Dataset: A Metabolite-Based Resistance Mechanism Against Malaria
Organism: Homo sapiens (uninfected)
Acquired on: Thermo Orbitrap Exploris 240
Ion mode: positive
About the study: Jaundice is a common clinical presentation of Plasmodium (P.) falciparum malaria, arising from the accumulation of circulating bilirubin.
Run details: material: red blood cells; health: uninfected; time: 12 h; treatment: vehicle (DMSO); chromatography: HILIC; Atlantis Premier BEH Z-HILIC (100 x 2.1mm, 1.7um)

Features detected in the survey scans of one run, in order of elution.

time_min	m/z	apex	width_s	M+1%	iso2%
16.70	192.062	2.4e5	7	-	-
16.70	896.113	2.4e5	11	-	-
16.70	839.224	2.4e5	6	144	-
16.70	847.552	2.4e5	8	-	-
16.70	798.737	2.4e5	11	-	-
16.70	795.208	2.2e5	9	-	-
16.70	846.663	2.2e5	7	-	-
16.70	837.052	2.0e5	14	-	-
16.70	836.830	1.8e5	13	-	-
16.70	795.000	1.5e5	9	-	-
16.70	896.175	1.4e5	9	-	-
16.72	798.526	5.8e5	10	-	-
16.72	891.763	5.7e5	9	-	-
16.72	241.999	5.6e5	7	-	-
16.72	758.301	5.1e5	8	-	-
16.72	758.200	4.1e5	17	-	-
16.72	800.208	3.6e5	10	-	-
16.72	799.684	3.5e5	23	76	-
16.72	94.045	3.3e5	7	-	-
16.72	888.350	3.2e5	11	73	-
16.72	805.420	3.2e5	6	-	-
16.72	896.054	3.0e5	12	-	-
16.72	846.552	2.7e5	9	-	-
16.72	799.736	2.6e5	10	-	-
16.72	847.109	2.6e5	7	-	-
16.72	839.444	2.4e5	9	83	-
16.72	423.954	2.4e5	5	-	-
16.72	894.879	2.3e5	14	-	-
16.72	886.465	1.8e5	22	-	-
16.72	845.276	1.8e5	27	-	-
16.72	849.051	1.7e5	7	-	-
16.72	146.030	1.5e5	6	-	-
16.73	800.419	5.6e5	10	-	-
16.73	223.989	5.5e5	8	-	-
16.73	851.332	5.3e5	5	-	-
16.73	800.526	5.3e5	16	-	-
16.73	845.054	5.3e5	8	-	-
16.73	892.411	4.4e5	12	-	-
16.73	845.219	4.2e5	6	-	-
16.73	801.839	3.8e5	9	-	-
16.73	844.165	3.7e5	14	86	87
16.73	894.348	3.7e5	14	-	-
16.73	760.499	3.2e5	20	-	-
16.73	891.411	3.2e5	14	-	-
16.73	798.631	3.1e5	43	-	-
16.73	895.996	3.1e5	8	-	-
16.73	843.054	3.0e5	23	-	-
16.73	800.472	2.9e5	29	-	-
16.73	797.633	2.7e5	16	-	-
16.73	893.644	2.6e5	42	-	-
16.73	848.606	2.1e5	14	-	-
16.73	309.974	1.9e5	6	-	-
16.73	800.997	1.9e5	9	-	-
16.73	802.891	1.9e5	11	-	-
16.73	859.565	1.9e5	6	-	-
16.73	898.052	1.7e5	9	-	-
16.73	847.329	1.6e5	16	-	-
16.73	291.976	1.3e5	11	-	-
16.75	758.600	6.0e5	8	-	-
16.75	893.409	5.9e5	8	64	-
16.75	798.579	5.1e5	9	-	-
16.75	797.947	4.5e5	14	38	-
16.75	894.643	3.9e5	8	-	-
16.75	850.107	2.7e5	11	-	-
16.75	794.630	2.6e5	11	-	-
16.75	850.051	2.5e5	12	-	-
16.75	850.167	2.4e5	35	81	-
16.75	760.699	2.1e5	9	-	-
16.75	795.525	1.8e5	10	-	-
16.75	798.841	1.6e5	12	-	-
16.76	843.999	5.2e5	15	86	-
16.76	892.468	4.3e5	9	-	-
16.76	840.889	4.0e5	6	-	-
16.76	846.274	2.7e5	7	-	-
16.76	801.629	2.7e5	9	-	-
16.76	846.387	2.6e5	10	-	-
16.76	846.106	2.3e5	19	87	-
16.76	803.155	2.2e5	8	-	-
16.76	893.761	2.2e5	13	-	-
16.76	837.385	1.9e5	7	137	-
16.76	852.551	1.6e5	7	-	-
16.76	801.312	1.6e5	18	-	-
16.78	758.500	3.8e5	11	-	-
16.78	800.788	3.7e5	11	-	-
16.78	760.449	3.3e5	19	-	-
16.78	889.998	3.2e5	29	-	-
16.78	758.550	3.2e5	23	-	-
16.78	801.891	2.7e5	8	-	-
16.78	844.220	2.4e5	6	-	-
16.78	838.556	2.2e5	9	-	-
16.78	805.366	2.1e5	7	-	-
16.78	801.946	2.1e5	8	-	-
16.78	813.213	1.9e5	6	-	-
16.78	799.892	1.8e5	16	-	-
16.78	804.006	1.6e5	9	-	-
16.78	795.841	1.4e5	8	-	-
16.79	844.664	4.2e5	8	105	-
16.79	893.584	3.7e5	6	-	-
16.79	844.830	3.6e5	18	87	-
16.79	844.054	2.9e5	30	-	-
16.79	799.789	2.6e5	24	-	-
16.79	849.106	2.5e5	28	-	-
16.79	895.759	2.2e5	9	-	-
16.79	794.209	2.0e5	25	-	-
16.79	890.293	2.0e5	7	-	-
16.79	836.279	1.6e5	9	-	-
16.81	893.292	5.3e5	15	-	-
16.81	839.664	4.3e5	5	-	-
16.81	844.775	4.0e5	18	44	-
16.81	844.886	3.6e5	16	-	-
16.81	758.651	3.5e5	11	-	-
16.81	805.739	3.0e5	7	-	-
16.81	794.102	2.8e5	13	-	-
16.81	760.600	2.7e5	6	-	-
16.81	885.688	2.5e5	39	-	-
16.81	721.478	2.5e5	10	-	-
16.81	794.051	2.3e5	19	-	-
16.81	837.332	2.0e5	28	-	-
16.81	804.155	1.9e5	6	-	-
16.81	758.750	1.8e5	9	-	-
16.82	889.645	3.7e5	17	-	-
16.82	885.631	2.8e5	16	-	-
16.82	889.527	2.8e5	26	-	-
16.82	798.685	2.7e5	21	-	-
16.82	837.221	2.6e5	17	-	-
16.82	892.761	1.8e5	15	-	-
16.82	895.465	1.8e5	6	-	-
16.82	803.524	1.8e5	12	-	-
16.82	794.579	1.5e5	6	-	-
16.84	848.941	3.0e5	14	-	-
16.84	723.478	2.6e5	9	-	-
16.84	837.163	2.4e5	15	-	-
16.84	794.367	2.3e5	6	-	-
16.84	887.350	2.3e5	13	-	-
16.84	887.938	2.0e5	15	-	-
16.84	892.703	1.3e5	8	-	-
16.86	721.383	4.2e5	8	-	-
16.86	846.998	2.9e5	8	-	-
16.86	755.199	1.7e5	12	-	-
16.86	794.316	1.6e5	5	-	-
16.87	759.352	6.0e5	16	-	-
16.87	688.456	2.8e5	7	-	-
16.87	889.468	2.6e5	24	-	-
16.87	892.938	2.5e5	36	-	-
16.87	885.520	2.2e5	12	-	-
16.87	839.443	2.1e5	17	-	-
16.87	845.830	2.0e5	12	-	-
16.87	848.111	1.9e5	6	-	-
16.87	894.820	1.8e5	12	-	-
16.87	795.579	1.7e5	12	-	-
16.87	850.883	1.6e5	6	-	-
16.89	721.144	4.8e5	24	-	-
16.89	894.231	3.3e5	7	-	-
16.89	760.550	3.0e5	7	-	-
16.89	882.521	2.5e5	6	-	-
16.89	759.099	1.9e5	10	-	-
16.89	428.036	1.1e5	36	-	-
16.90	759.252	5.0e5	6	-	-
16.90	799.943	3.0e5	5	-	-
16.90	802.627	2.7e5	11	-	-
16.90	758.151	2.3e5	6	-	-
16.90	894.583	2.0e5	15	-	-
16.90	894.759	1.9e5	6	-	-
16.90	837.440	1.8e5	9	-	-
16.90	756.199	1.3e5	6	-	-
16.92	840.277	4.1e5	12	-	-
16.92	838.499	1.8e5	8	-	-
16.92	722.381	1.1e5	6	-	-
16.93	888.115	3.4e5	7	-	-
16.93	838.275	2.5e5	43	-	-
16.93	846.829	2.4e5	17	-	-
16.93	801.153	2.1e5	11	-	-
16.93	805.793	2.0e5	13	-	-
16.93	721.526	1.9e5	16	-	-
16.93	799.839	1.7e5	9	-	-
16.93	765.404	1.7e5	7	-	-
16.93	802.261	1.6e5	6	-	-
16.93	837.830	1.5e5	10	-	-
16.93	882.688	1.3e5	9	-	-
16.93	845.386	1.2e5	9	-	-
16.93	897.051	1.1e5	5	-	-
16.95	799.998	3.6e5	9	-	-
16.95	723.383	3.1e5	8	-	-
16.95	890.057	2.6e5	13	-	-
16.95	893.878	2.5e5	28	-	-
16.95	891.528	1.9e5	4	-	-
16.95	885.909	1.4e5	7	-	-
16.96	844.607	4.1e5	29	-	-
16.96	857.769	2.4e5	42	-	-
16.96	839.777	2.4e5	33	-	-
16.96	887.409	2.2e5	9	80	-
16.96	795.155	1.8e5	5	-	-
16.96	723.622	1.3e5	11	-	-
16.96	795.683	1.1e5	7	-	-
16.98	802.470	2.5e5	16	-	-
16.98	889.055	2.1e5	22	-	-
16.98	714.892	2.0e5	6	-	-
16.98	858.227	1.5e5	8	-	-
16.98	896.703	1.4e5	6	-	-
16.99	796.316	4.7e5	13	-	-
